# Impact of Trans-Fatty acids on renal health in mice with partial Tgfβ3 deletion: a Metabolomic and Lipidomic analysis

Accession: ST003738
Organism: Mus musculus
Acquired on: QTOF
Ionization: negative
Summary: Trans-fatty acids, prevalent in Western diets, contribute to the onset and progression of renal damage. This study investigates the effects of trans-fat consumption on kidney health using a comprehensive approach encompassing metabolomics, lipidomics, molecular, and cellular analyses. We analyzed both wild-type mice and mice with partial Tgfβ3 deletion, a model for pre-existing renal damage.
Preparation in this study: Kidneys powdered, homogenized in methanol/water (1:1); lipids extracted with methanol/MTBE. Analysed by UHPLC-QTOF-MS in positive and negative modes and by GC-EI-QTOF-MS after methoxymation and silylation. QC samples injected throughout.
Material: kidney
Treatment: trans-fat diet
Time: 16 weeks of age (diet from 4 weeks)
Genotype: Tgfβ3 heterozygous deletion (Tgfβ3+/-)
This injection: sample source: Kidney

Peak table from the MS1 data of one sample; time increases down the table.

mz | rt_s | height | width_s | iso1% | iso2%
143.937 | 1869 | 1.5e3 | 141 | - | -
329.029 | 1870 | 2.1e3 | 193 | - | -
306.914 | 1870 | 1.2e3 | 70 | - | -
588.957 | 1871 | 1.4e3 | 460 | - | -
468.832 | 1871 | 1.0e3 | 64 | - | -
351.907 | 1871 | 9.2e2 | 86 | - | -
120.939 | 1872 | 2.2e3 | 307 | - | -
256.935 | 1872 | 1.2e3 | 122 | - | -
95.953 | 1873 | 1.0e3 | 49 | - | -
266.151 | 1873 | 1.0e3 | 65 | - | -
147.894 | 1873 | 8.7e2 | 19 | - | -
160.976 | 1874 | 2.1e3 | 9 | - | -
482.814 | 1874 | 9.4e2 | 25 | - | -
449.970 | 1876 | 1.1e3 | 186 | - | -
268.982 | 1878 | 1.0e3 | 45 | - | -
131.968 | 1878 | 9.1e2 | 12 | - | -
225.915 | 1879 | 8.9e2 | 10 | - | -
94.981 | 1880 | 1.2e3 | 102 | - | -
191.000 | 1880 | 9.8e2 | 125 | - | -
225.028 | 1882 | 9.7e2 | 8 | - | -
178.993 | 1882 | 9.1e2 | 17 | - | -
262.938 | 1882 | 8.7e2 | 17 | - | -
291.886 | 1882 | 8.7e2 | 18 | - | -
229.917 | 1883 | 9.3e2 | 41 | - | -
474.978 | 1883 | 9.1e2 | 12 | - | -
530.866 | 1883 | 9.0e2 | 14 | - | -
576.861 | 1884 | 9.0e2 | 71 | - | -
838.939 | 1885 | 2.4e3 | 403 | - | -
988.929 | 1885 | 1.6e3 | 349 | - | -
165.938 | 1885 | 1.2e3 | 259 | - | -
622.957 | 1885 | 1.1e3 | 68 | - | -
184.920 | 1885 | 8.9e2 | 18 | - | -
276.897 | 1886 | 1.0e3 | 9 | - | -
200.987 | 1886 | 1.0e3 | 21 | - | -
352.920 | 1886 | 1.0e3 | 35 | - | -
762.948 | 1886 | 9.0e2 | 48 | - | -
938.932 | 1887 | 2.0e3 | 317 | - | -
162.839 | 1888 | 2.4e3 | 461 | - | -
324.888 | 1888 | 1.4e3 | 81 | - | -
188.942 | 1889 | 1.7e3 | 19 | - | -
